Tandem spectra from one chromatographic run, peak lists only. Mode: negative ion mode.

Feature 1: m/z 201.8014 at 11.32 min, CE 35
mass/charge: 164.835 201.801 166.832 175.062 61.987 151.825 136.033 168.131 171.792 125.939 51.003
RelativeIntensity: 1.00 0.71 0.26 0.03 0.03 0.03 0.02 0.02 0.02 0.02 0.02

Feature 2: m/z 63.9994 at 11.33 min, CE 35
mass/charge: 63.991 63.999 63.961
RelativeIntensity: 1.00 0.14 0.02

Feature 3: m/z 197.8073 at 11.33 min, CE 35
mass/charge: 162.838 197.807 160.841 61.987 171.067
RelativeIntensity: 1.00 0.73 0.38 0.05 0.02

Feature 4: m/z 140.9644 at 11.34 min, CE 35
mass/charge: 74.993 63.961 140.964
RelativeIntensity: 1.00 0.05 0.02

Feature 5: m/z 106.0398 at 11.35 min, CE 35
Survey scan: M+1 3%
mass/charge: 106.040 65.013 64.018 59.995 103.919 63.933
RelativeIntensity: 1.00 0.14 0.11 0.02 0.01 0.01

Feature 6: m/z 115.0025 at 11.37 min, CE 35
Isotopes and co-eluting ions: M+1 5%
mass/charge: 71.013 74.993 115.002 71.049 73.039 59.013
RelativeIntensity: 1.00 0.11 0.10 0.04 0.03 0.02

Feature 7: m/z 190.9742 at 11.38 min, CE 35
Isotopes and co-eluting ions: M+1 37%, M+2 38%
mass/charge: 190.974 132.983 164.939 90.970 150.958
RelativeIntensity: 1.00 0.04 0.03 0.01 0.01

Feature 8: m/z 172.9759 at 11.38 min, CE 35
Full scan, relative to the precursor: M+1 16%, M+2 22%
mass/charge: 132.983 172.976 74.993 154.947 90.970 132.056 146.035 129.055 91.029 119.024 65.013 111.080 133.984 146.071
RelativeIntensity: 1.00 0.92 0.53 0.31 0.11 0.08 0.05 0.04 0.04 0.03 0.03 0.03 0.03 0.02

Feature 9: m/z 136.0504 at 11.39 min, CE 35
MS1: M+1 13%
mass/charge: 136.051 77.964 96.032 109.040 61.987 118.040 63.961 84.950 75.993
RelativeIntensity: 1.00 0.35 0.32 0.24 0.23 0.23 0.21 0.20 0.19

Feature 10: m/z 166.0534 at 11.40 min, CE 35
mass/charge: 166.053 79.956 80.964 122.032 74.993 90.009
RelativeIntensity: 1.00 0.48 0.04 0.03 0.02 0.01

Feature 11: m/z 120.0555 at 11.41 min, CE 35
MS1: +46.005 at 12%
mass/charge: 120.056 61.987 79.029 65.013 78.948 61.042
RelativeIntensity: 1.00 0.13 0.04 0.03 0.02 0.02

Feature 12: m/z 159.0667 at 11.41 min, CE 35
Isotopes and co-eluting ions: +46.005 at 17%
mass/charge: 78.918 74.993 159.066 106.040 115.075 65.013 132.056 132.983 97.065 76.990 118.040 135.982 119.048 93.053
RelativeIntensity: 1.00 0.66 0.64 0.48 0.39 0.34 0.30 0.27 0.25 0.23 0.18 0.17 0.13 0.11

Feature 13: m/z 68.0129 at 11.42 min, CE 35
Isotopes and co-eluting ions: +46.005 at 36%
mass/charge: 68.013 50.002 65.997 53.625 54.934 63.965
RelativeIntensity: 1.00 0.36 0.03 0.01 0.01 0.01

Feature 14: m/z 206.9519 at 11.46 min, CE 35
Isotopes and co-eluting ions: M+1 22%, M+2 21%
mass/charge: 206.952 132.983 74.993 148.961 119.049 188.941 163.039
RelativeIntensity: 1.00 0.06 0.01 0.01 0.01 0.01 0.01

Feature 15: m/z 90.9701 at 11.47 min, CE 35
mass/charge: 90.970 74.990 50.002 64.018 75.961
RelativeIntensity: 1.00 0.08 0.03 0.01 0.01

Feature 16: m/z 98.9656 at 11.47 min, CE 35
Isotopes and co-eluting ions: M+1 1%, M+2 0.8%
mass/charge: 69.370 86.723 66.868 63.769 75.228
RelativeIntensity: 1.00 0.93 0.85 0.83 0.82

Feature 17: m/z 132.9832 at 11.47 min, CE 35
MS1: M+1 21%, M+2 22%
mass/charge: 132.983 74.993 93.000 65.013 106.040 91.029 92.032
RelativeIntensity: 1.00 0.09 0.02 0.01 0.01 0.01 0.01

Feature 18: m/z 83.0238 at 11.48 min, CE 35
mass/charge: 83.024 66.958 65.013
RelativeIntensity: 1.00 0.02 0.01

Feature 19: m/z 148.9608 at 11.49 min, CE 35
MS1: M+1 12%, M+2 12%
mass/charge: 148.961 74.993 106.040 90.932
RelativeIntensity: 1.00 0.56 0.02 0.02

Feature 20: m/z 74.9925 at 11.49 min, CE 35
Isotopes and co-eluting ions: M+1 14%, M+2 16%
mass/charge: 74.993
RelativeIntensity: 1.00

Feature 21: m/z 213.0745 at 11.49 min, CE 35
mass/charge: 213.078 64.969 149.116 63.961 147.100 142.004 93.053 141.001 92.049 136.043 157.015 156.011 148.112 137.046
RelativeIntensity: 1.00 0.22 0.11 0.11 0.07 0.05 0.03 0.03 0.03 0.03 0.02 0.02 0.02 0.02

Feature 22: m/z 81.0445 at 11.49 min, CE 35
mass/charge: 81.045 65.013 64.018
RelativeIntensity: 1.00 0.18 0.05

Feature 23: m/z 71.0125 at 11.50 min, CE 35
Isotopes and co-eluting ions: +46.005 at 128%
mass/charge: 71.013 69.280 57.245 66.241 61.566 66.353 59.266 57.045 63.539 58.190
RelativeIntensity: 1.00 0.05 0.05 0.04 0.04 0.04 0.04 0.04 0.04 0.04

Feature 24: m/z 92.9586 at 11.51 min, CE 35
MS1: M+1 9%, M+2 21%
mass/charge: 92.959 73.010 65.013 65.997 90.970 74.990 65.038 66.008 76.923 51.985 71.064 62.970
RelativeIntensity: 1.00 0.80 0.78 0.38 0.26 0.25 0.20 0.14 0.12 0.09 0.09 0.09

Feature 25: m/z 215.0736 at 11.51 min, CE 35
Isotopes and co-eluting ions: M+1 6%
mass/charge: 215.074 66.965 149.116 148.961 65.957 147.100 144.000 144.008 142.996 92.049 93.053 174.940 138.039 192.951
RelativeIntensity: 1.00 0.21 0.13 0.13 0.11 0.08 0.06 0.05 0.04 0.04 0.04 0.04 0.03 0.03

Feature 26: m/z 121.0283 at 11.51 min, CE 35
mass/charge: 121.028 93.033 65.997 94.992 61.987 79.029 88.977 69.048 54.961 61.079
RelativeIntensity: 1.00 0.59 0.20 0.16 0.14 0.13 0.12 0.12 0.11 0.10

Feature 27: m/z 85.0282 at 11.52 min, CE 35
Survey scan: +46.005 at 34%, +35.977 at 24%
mass/charge: 85.028 53.963 78.923
RelativeIntensity: 1.00 0.09 0.09

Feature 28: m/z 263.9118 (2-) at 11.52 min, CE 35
mass/charge: 224.942 237.932 250.922 215.937 259.928 238.432 228.927 225.443 216.438 251.423 202.947 250.413 237.920 263.912
RelativeIntensity: 1.00 0.85 0.76 0.67 0.59 0.37 0.33 0.33 0.32 0.30 0.27 0.21 0.20 0.20

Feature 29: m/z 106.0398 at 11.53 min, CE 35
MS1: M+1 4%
mass/charge: 106.040 65.013 64.018 79.029 59.995 103.919
RelativeIntensity: 1.00 0.16 0.12 0.01 0.01 0.01

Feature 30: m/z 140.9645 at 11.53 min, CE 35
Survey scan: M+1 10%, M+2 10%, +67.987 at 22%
mass/charge: 74.993 63.961 140.965
RelativeIntensity: 1.00 0.06 0.02

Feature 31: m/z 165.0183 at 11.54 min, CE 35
mass/charge: 121.028 90.970 149.009 82.040 165.019 79.956 75.008
RelativeIntensity: 1.00 0.28 0.19 0.17 0.16 0.07 0.05

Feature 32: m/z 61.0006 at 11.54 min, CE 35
mass/charge: 60.992
RelativeIntensity: 1.00

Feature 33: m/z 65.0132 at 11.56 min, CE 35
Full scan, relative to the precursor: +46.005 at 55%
mass/charge: 65.013 64.005 64.969
RelativeIntensity: 1.00 0.02 0.01

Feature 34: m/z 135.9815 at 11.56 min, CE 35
mass/charge: 135.982 118.040 96.032 77.964 63.961 106.040 77.013 57.060 109.040 65.013 64.987 124.930 79.046
RelativeIntensity: 1.00 0.12 0.09 0.08 0.07 0.06 0.06 0.06 0.06 0.05 0.05 0.05 0.05

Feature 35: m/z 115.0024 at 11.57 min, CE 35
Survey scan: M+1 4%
mass/charge: 71.013 74.993 115.002 73.039 71.049
RelativeIntensity: 1.00 0.11 0.09 0.03 0.03

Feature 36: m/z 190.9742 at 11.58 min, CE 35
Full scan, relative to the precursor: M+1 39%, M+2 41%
mass/charge: 190.974 164.939 132.983 90.970 150.958 74.993
RelativeIntensity: 1.00 0.03 0.03 0.01 0.01 0.01

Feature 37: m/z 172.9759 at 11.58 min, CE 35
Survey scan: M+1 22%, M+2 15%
mass/charge: 132.983 172.976 74.993 154.947 129.055 90.970 132.056 146.035 111.044 91.029 146.072 133.984 59.013 131.036
RelativeIntensity: 1.00 0.90 0.48 0.35 0.13 0.13 0.07 0.05 0.04 0.03 0.03 0.03 0.03 0.02

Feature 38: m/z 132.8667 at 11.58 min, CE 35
mass/charge: 132.867 74.993 93.000 91.029 65.013 106.040
RelativeIntensity: 1.00 0.35 0.10 0.05 0.04 0.02

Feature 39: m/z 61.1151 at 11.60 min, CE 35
mass/charge: 60.992
RelativeIntensity: 1.00

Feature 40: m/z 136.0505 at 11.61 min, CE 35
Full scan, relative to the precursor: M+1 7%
mass/charge: 136.051 63.961 133.984 109.039 96.032 75.993 118.040 77.964 126.909 76.990 103.885 65.997
RelativeIntensity: 1.00 0.49 0.39 0.35 0.34 0.32 0.32 0.29 0.29 0.27 0.23 0.23

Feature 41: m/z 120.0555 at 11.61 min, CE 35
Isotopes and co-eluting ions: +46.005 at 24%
mass/charge: 120.056 61.987 79.029 65.013 84.892
RelativeIntensity: 1.00 0.10 0.03 0.03 0.02

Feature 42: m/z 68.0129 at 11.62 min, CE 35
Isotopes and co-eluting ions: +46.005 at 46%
mass/charge: 68.013 50.002 65.997 52.512
RelativeIntensity: 1.00 0.38 0.03 0.01

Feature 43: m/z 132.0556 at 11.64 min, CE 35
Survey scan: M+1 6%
mass/charge: 91.029 132.056 67.029 105.045 74.993 81.045 65.013 64.018 93.000 90.034 73.003 120.093
RelativeIntensity: 1.00 0.92 0.65 0.31 0.30 0.20 0.18 0.07 0.06 0.03 0.03 0.03

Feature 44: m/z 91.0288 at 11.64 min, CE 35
mass/charge: 91.029 74.990 50.002 59.966 64.018 55.060
RelativeIntensity: 1.00 0.78 0.23 0.10 0.05 0.05

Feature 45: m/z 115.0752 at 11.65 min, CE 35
mass/charge: 71.013 115.075 74.993 71.049 73.039
RelativeIntensity: 1.00 0.27 0.11 0.03 0.03

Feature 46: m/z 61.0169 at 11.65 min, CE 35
mass/charge: 60.992
RelativeIntensity: 1.00

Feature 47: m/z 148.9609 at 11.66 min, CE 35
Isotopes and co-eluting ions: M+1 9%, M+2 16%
mass/charge: 148.961 74.993 90.970 75.994 106.040
RelativeIntensity: 1.00 0.56 0.01 0.01 0.01

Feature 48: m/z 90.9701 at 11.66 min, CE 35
mass/charge: 90.970 74.990 50.002 59.966 76.026
RelativeIntensity: 1.00 0.08 0.03 0.01 0.01

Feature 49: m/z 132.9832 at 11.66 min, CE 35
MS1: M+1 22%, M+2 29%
mass/charge: 132.983 74.993 93.000 65.013 91.029 106.040
RelativeIntensity: 1.00 0.08 0.02 0.01 0.01 0.01

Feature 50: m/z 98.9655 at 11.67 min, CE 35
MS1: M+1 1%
mass/charge: 86.528 66.556 86.777 58.957 72.564 69.418 69.519 65.310 66.567 75.714 78.490
RelativeIntensity: 1.00 1.00 0.94 0.89 0.88 0.87 0.87 0.86 0.84 0.83 0.80

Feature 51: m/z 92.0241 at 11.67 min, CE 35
mass/charge: 65.013 92.024 50.002 51.006 56.060
RelativeIntensity: 1.00 0.80 0.06 0.03 0.03

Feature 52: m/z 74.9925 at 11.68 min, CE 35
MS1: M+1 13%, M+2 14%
mass/charge: 74.993
RelativeIntensity: 1.00

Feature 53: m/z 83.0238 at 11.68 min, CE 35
mass/charge: 83.024 66.958 65.013 68.000
RelativeIntensity: 1.00 0.02 0.01 0.01

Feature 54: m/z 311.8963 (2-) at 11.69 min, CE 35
mass/charge: 250.933 272.929 237.943 285.920 263.924 272.429 250.434 251.433 237.444 246.948 273.428 218.287 285.419 238.443
RelativeIntensity: 1.00 0.66 0.66 0.52 0.49 0.41 0.41 0.39 0.36 0.31 0.31 0.30 0.30 0.29

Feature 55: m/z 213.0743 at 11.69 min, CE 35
mass/charge: 213.078 64.969 149.116 63.961 147.100 142.004 141.001 93.053 92.049 136.043 157.015 65.968 137.046 156.012
RelativeIntensity: 1.00 0.20 0.11 0.10 0.07 0.05 0.03 0.03 0.03 0.03 0.02 0.02 0.02 0.01

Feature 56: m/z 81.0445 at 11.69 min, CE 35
mass/charge: 81.045 65.013 64.018
RelativeIntensity: 1.00 0.17 0.05

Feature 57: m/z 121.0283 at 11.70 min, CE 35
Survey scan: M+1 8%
mass/charge: 121.028 93.033 65.997 94.028 110.901 94.992 78.912 72.088
RelativeIntensity: 1.00 0.49 0.27 0.11 0.10 0.10 0.10 0.09

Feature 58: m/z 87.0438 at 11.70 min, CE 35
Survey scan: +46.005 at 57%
mass/charge: 87.044 72.255 69.100 63.658 72.161 55.770 69.106 59.658
RelativeIntensity: 1.00 0.07 0.06 0.06 0.05 0.05 0.05 0.04

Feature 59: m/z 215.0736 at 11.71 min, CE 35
mass/charge: 215.074 66.965 148.961 149.116 65.957 147.100 144.000 144.008 93.053 142.996 174.940 132.983 92.049 192.951
RelativeIntensity: 1.00 0.22 0.15 0.13 0.12 0.08 0.06 0.05 0.04 0.04 0.04 0.03 0.03 0.03

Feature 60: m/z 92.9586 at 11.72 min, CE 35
mass/charge: 92.959 65.013 73.010 65.997 90.970 74.989 65.038 66.017 57.913
RelativeIntensity: 1.00 0.76 0.74 0.29 0.27 0.23 0.15 0.12 0.07

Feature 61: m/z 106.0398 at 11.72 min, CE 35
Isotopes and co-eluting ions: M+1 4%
mass/charge: 106.040 65.013 64.018 59.995 79.029
RelativeIntensity: 1.00 0.14 0.11 0.01 0.01

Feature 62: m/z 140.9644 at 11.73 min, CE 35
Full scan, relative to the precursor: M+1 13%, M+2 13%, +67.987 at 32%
mass/charge: 74.993 63.961
RelativeIntensity: 1.00 0.04

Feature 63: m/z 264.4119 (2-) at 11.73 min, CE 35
mass/charge: 225.941 225.443 238.433 215.937 237.932 250.922 238.932 290.923 224.942 216.727 251.422 251.921 216.438 308.933
RelativeIntensity: 1.00 0.82 0.78 0.75 0.70 0.69 0.62 0.58 0.57 0.54 0.54 0.47 0.47 0.41

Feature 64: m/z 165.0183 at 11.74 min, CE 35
mass/charge: 121.028 90.970 165.019 82.040 149.009
RelativeIntensity: 1.00 0.15 0.13 0.08 0.07

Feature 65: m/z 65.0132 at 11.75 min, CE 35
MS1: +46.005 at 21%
mass/charge: 65.013 64.006 64.969 63.961
RelativeIntensity: 1.00 0.02 0.01 0.01

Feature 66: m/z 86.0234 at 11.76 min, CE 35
mass/charge: 86.024 78.914 79.047 53.039
RelativeIntensity: 1.00 0.13 0.13 0.12

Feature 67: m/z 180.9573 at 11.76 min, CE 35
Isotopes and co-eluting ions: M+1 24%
mass/charge: 74.993 140.964 158.975 80.916 180.957 159.884 153.093 167.950 135.832 121.943
RelativeIntensity: 1.00 0.41 0.12 0.06 0.03 0.03 0.03 0.03 0.02 0.02

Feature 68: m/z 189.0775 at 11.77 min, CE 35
mass/charge: 164.939 132.983 90.970 150.958 74.993 134.981 172.964 76.990 149.047 108.055 149.165 142.858 69.070 127.122
RelativeIntensity: 1.00 0.75 0.41 0.21 0.18 0.11 0.11 0.07 0.06 0.06 0.05 0.05 0.05 0.04

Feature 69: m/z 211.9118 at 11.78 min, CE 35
mass/charge: 64.969 148.112 63.961 146.097 141.001 92.049 136.043 156.012 134.027
RelativeIntensity: 1.00 0.63 0.46 0.38 0.37 0.28 0.25 0.22 0.04

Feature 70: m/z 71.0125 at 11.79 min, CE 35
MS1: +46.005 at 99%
mass/charge: 71.013 59.301
RelativeIntensity: 1.00 0.04

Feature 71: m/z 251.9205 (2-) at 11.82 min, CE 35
mass/charge: 225.941 238.931 216.936 225.443 203.947 277.943 251.921 238.433 216.438 212.952 203.448 239.432 226.442 229.925
RelativeIntensity: 1.00 0.75 0.59 0.56 0.39 0.37 0.28 0.26 0.26 0.21 0.19 0.17 0.17 0.16

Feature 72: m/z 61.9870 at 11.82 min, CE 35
mass/charge: 61.987 61.995
RelativeIntensity: 1.00 0.15

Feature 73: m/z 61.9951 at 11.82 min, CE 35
mass/charge: 61.987 61.995
RelativeIntensity: 1.00 0.16

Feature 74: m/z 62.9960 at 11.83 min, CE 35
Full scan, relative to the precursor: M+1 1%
mass/charge: 62.996 60.992
RelativeIntensity: 1.00 0.01

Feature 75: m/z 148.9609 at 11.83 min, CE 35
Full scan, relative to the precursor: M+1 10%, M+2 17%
mass/charge: 148.961 74.993 106.040 75.993 90.932
RelativeIntensity: 1.00 0.57 0.02 0.02 0.01

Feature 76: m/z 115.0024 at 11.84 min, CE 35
mass/charge: 71.013 74.993 71.049 73.039 115.002
RelativeIntensity: 1.00 0.20 0.08 0.07 0.05

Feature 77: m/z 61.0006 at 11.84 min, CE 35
mass/charge: 60.992
RelativeIntensity: 1.00

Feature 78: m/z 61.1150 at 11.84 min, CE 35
mass/charge: 60.992
RelativeIntensity: 1.00

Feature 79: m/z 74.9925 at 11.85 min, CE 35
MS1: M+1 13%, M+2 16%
mass/charge: 74.993
RelativeIntensity: 1.00

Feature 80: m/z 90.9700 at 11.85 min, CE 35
mass/charge: 90.970 74.990 50.002 72.922 59.966 72.897 72.918 72.900 72.933 72.895 72.964
RelativeIntensity: 1.00 0.09 0.03 0.01 0.01 0.01 0.01 0.01 0.01 0.01 0.01

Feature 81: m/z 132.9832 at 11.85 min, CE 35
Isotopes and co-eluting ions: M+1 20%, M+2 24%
mass/charge: 132.983 74.993 93.000 65.013 106.040 91.029
RelativeIntensity: 1.00 0.08 0.02 0.01 0.01 0.01

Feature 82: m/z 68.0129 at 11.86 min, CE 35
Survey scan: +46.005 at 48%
mass/charge: 68.013 50.002 65.997
RelativeIntensity: 1.00 0.40 0.04

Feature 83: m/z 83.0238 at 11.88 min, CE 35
mass/charge: 83.024 66.958 65.013 56.000 78.974 78.970
RelativeIntensity: 1.00 0.02 0.01 0.01 0.01 0.01

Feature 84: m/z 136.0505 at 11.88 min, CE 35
mass/charge: 136.051 96.032 118.040 65.013 67.029 106.040 94.040 109.039 95.024 77.013 133.984 66.964 63.961 59.027
RelativeIntensity: 1.00 0.34 0.31 0.25 0.24 0.23 0.22 0.21 0.19 0.18 0.16 0.15 0.14 0.12

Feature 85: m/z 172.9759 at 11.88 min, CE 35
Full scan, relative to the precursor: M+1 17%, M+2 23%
mass/charge: 132.983 172.976 74.993 154.946 129.055 90.970 132.056 133.984 111.044 65.013 146.035 59.013 57.033 91.029
RelativeIntensity: 1.00 0.79 0.47 0.32 0.15 0.10 0.06 0.04 0.03 0.03 0.03 0.03 0.03 0.02

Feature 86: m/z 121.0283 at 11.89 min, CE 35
mass/charge: 121.028 93.033 65.997 94.992 94.029 65.013 93.044 76.001 61.987 52.052
RelativeIntensity: 1.00 0.36 0.20 0.18 0.11 0.10 0.10 0.09 0.09 0.08

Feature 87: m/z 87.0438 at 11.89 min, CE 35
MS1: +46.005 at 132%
mass/charge: 87.044 63.932
RelativeIntensity: 1.00 0.05

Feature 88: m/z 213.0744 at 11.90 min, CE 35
mass/charge: 213.078 64.969 149.116 63.961 147.100 142.004 141.001 93.053 92.049 136.043 157.015 148.112 137.046 65.968
RelativeIntensity: 1.00 0.21 0.12 0.10 0.07 0.05 0.04 0.03 0.03 0.03 0.02 0.02 0.02 0.01

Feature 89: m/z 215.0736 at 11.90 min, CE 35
mass/charge: 215.074 66.965 149.116 148.961 65.957 147.100 144.000 93.053 142.997 144.008 92.049 132.983 138.039 159.011
RelativeIntensity: 1.00 0.23 0.13 0.12 0.11 0.09 0.04 0.04 0.04 0.04 0.03 0.03 0.03 0.03

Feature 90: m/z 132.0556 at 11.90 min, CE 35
mass/charge: 91.029 132.056 67.029 105.045 74.993 81.045 65.013 64.018 93.000 130.040 102.853 107.144 106.117
RelativeIntensity: 1.00 0.96 0.66 0.30 0.30 0.19 0.15 0.09 0.07 0.04 0.04 0.04 0.04

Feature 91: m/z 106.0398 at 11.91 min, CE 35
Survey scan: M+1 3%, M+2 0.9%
mass/charge: 106.040 65.013 64.018 59.995
RelativeIntensity: 1.00 0.14 0.10 0.01

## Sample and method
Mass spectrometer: Q Exactive
Run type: blank
Method: HILIC negative mode DDA
Data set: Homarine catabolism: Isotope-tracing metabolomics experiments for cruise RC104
